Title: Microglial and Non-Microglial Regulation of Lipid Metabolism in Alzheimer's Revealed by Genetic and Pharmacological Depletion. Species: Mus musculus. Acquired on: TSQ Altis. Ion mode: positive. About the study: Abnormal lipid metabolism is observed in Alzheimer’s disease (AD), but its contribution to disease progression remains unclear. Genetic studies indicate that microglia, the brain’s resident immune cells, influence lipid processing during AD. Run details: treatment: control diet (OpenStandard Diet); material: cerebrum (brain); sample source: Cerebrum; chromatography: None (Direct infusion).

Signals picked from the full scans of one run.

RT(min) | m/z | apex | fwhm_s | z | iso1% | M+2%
0.15 | 477.3 | 4.0e5 | 3 | - | - | -
0.15 | 489.3 | 3.7e5 | 3 | 1 | 52 | -
0.15 | 232.1 | 3.6e5 | 3 | - | - | -
0.15 | 479.3 | 3.6e5 | 3 | 1 | 47 | -
0.15 | 495.3 | 3.2e5 | 3 | - | - | -
0.15 | 481.3 | 2.6e5 | 3 | - | - | -
0.15 | 483.2 | 2.6e5 | 3 | - | - | -
0.15 | 493.3 | 2.5e5 | 3 | - | - | -
0.15 | 478.3 | 2.5e5 | 3 | - | - | -
0.15 | 491.3 | 2.4e5 | 3 | - | - | -
0.15 | 492.3 | 2.0e5 | 3 | - | - | -
0.15 | 503.3 | 2.0e5 | 3 | 1 | 44 | -
0.15 | 231.1 | 1.8e5 | 3 | - | - | -
0.15 | 484.2 | 1.7e5 | 5 | - | - | -
0.15 | 482.3 | 1.6e5 | 6 | - | - | -
0.15 | 494.3 | 1.6e5 | 3 | - | - | -
0.15 | 499.3 | 1.3e5 | 6 | - | - | -
0.15 | 497.4 | 1.1e5 | 3 | - | - | -
0.15 | 500.3 | 8.7e4 | 3 | - | - | -
0.15 | 509.3 | 6.0e4 | 5 | 1 | 46 | -
0.15 | 451.2 | 5.4e4 | 8 | - | - | -
0.15 | 570.8 | 5.1e4 | 5 | - | - | -
0.15 | 324.2 | 2.7e4 | 19 | - | - | -
0.16 | 366.2 | 9.9e5 | 3 | 1 | 28 | -
0.16 | 272.2 | 8.3e4 | 3 | - | - | -
0.16 | 369.9 | 3.1e4 | 6 | - | - | -
0.17 | 393.2 | 1.3e6 | 3 | - | - | -
0.17 | 395.2 | 6.1e5 | 3 | 1 | 38 | -
0.17 | 392.3 | 3.1e5 | 4 | - | - | -
0.17 | 253.9 | 1.8e4 | 3 | - | - | -
0.17 | 527.8 | 1.5e4 | 5 | - | - | -
0.19 | 460.3 | 4.2e5 | 3 | - | - | -
0.19 | 461.3 | 3.1e5 | 3 | 1 | 50 | -
0.19 | 212.1 | 1.4e5 | 3 | - | - | -
0.19 | 431.7 | 2.7e4 | 9 | - | - | -
0.20 | 439.3 | 1.0e6 | 3 | - | - | -
0.20 | 438.3 | 2.3e5 | 3 | - | - | -
0.20 | 427.8 | 3.5e4 | 6 | - | - | -
0.21 | 248.1 | 1.4e5 | 3 | - | - | -
0.21 | 478.0 | 3.1e4 | 6 | - | - | -
0.23 | 525.3 | 1.7e5 | 3 | - | - | -
0.23 | 524.5 | 7.5e4 | 4 | - | - | -
0.23 | 581.3 | 4.4e4 | 8 | - | - | -
0.23 | 536.5 | 3.6e4 | 6 | - | - | -
0.23 | 547.0 | 3.2e4 | 5 | - | - | -
0.23 | 481.9 | 2.5e4 | 5 | - | - | -
0.23 | 567.1 | 1.9e4 | 6 | - | - | -
0.24 | 243.1 | 1.9e5 | 4 | - | - | -
0.24 | 588.5 | 5.7e4 | 3 | - | - | -
0.24 | 570.4 | 5.5e4 | 6 | - | - | -
0.24 | 499.0 | 2.5e4 | 9 | - | - | -
0.24 | 568.8 | 2.3e4 | 7 | - | - | -
0.24 | 534.7 | 2.3e4 | 10 | - | - | -
0.25 | 441.3 | 8.1e5 | 4 | 1 | 14 | -
0.25 | 273.1 | 5.8e5 | 3 | - | - | -
0.25 | 440.3 | 2.0e5 | 6 | - | - | -
0.25 | 237.1 | 8.1e4 | 6 | - | - | -
0.25 | 585.4 | 4.6e4 | 6 | 1 | 53 | -
0.25 | 272.3 | 4.5e4 | 3 | - | - | -
0.25 | 513.3 | 2.8e4 | 5 | - | - | -
0.25 | 587.2 | 2.3e4 | 5 | - | - | -
0.27 | 503.3 | 5.9e4 | 6 | - | - | -
0.27 | 206.1 | 4.3e4 | 5 | - | - | -
0.27 | 414.2 | 3.9e4 | 11 | - | - | -
0.27 | 252.2 | 3.7e4 | 5 | - | - | -
0.27 | 424.4 | 2.4e4 | 9 | - | - | -
0.27 | 355.9 | 1.5e4 | 5 | - | - | -
0.28 | 356.8 | 1.7e5 | 6 | - | - | -
0.28 | 591.4 | 1.1e5 | 6 | - | - | -
0.28 | 497.4 | 4.7e4 | 5 | - | - | -
0.28 | 314.1 | 4.4e4 | 5 | - | - | -
0.28 | 318.2 | 4.0e4 | 7 | - | - | -
0.28 | 326.2 | 3.1e4 | 6 | - | - | -
0.28 | 316.2 | 2.7e4 | 5 | - | - | -
0.28 | 409.7 | 2.5e4 | 10 | - | - | -
0.29 | 335.1 | 8.4e5 | 3 | 1 | 17 | -
0.29 | 227.1 | 4.5e5 | 5 | - | - | -
0.29 | 277.2 | 1.6e5 | 3 | - | - | -
0.29 | 553.4 | 1.0e5 | 3 | 1 | 46 | -
0.29 | 580.4 | 5.0e4 | 4 | 1 | 24 | -
0.29 | 462.3 | 4.6e4 | 5 | - | - | -
0.29 | 574.3 | 3.9e4 | 5 | - | - | -
0.29 | 576.1 | 3.5e4 | 8 | - | - | -
0.29 | 368.2 | 3.3e4 | 5 | - | - | -
0.29 | 494.4 | 3.2e4 | 7 | - | - | -
0.29 | 436.2 | 3.0e4 | 13 | - | - | -
0.29 | 525.9 | 2.2e4 | 9 | - | - | -
0.31 | 379.3 | 1.3e6 | 3 | 1 | 36 | -
0.31 | 381.3 | 5.1e5 | 3 | 1 | 27 | -
0.31 | 377.3 | 3.4e5 | 3 | 1 | 22 | -
0.31 | 385.2 | 3.3e5 | 3 | - | - | -
0.31 | 387.2 | 2.7e5 | 4 | 1 | 38 | -
0.31 | 285.1 | 2.6e5 | 4 | - | - | -
0.31 | 386.3 | 2.3e5 | 3 | - | - | -
0.31 | 383.2 | 2.0e5 | 3 | 1 | 28 | -
0.31 | 309.2 | 1.9e5 | 6 | - | - | -
0.31 | 425.3 | 1.8e5 | 3 | - | - | -
0.31 | 389.1 | 1.7e5 | 3 | - | - | -
0.31 | 222.1 | 1.6e5 | 5 | - | - | -
0.31 | 376.4 | 1.0e5 | 3 | - | - | -
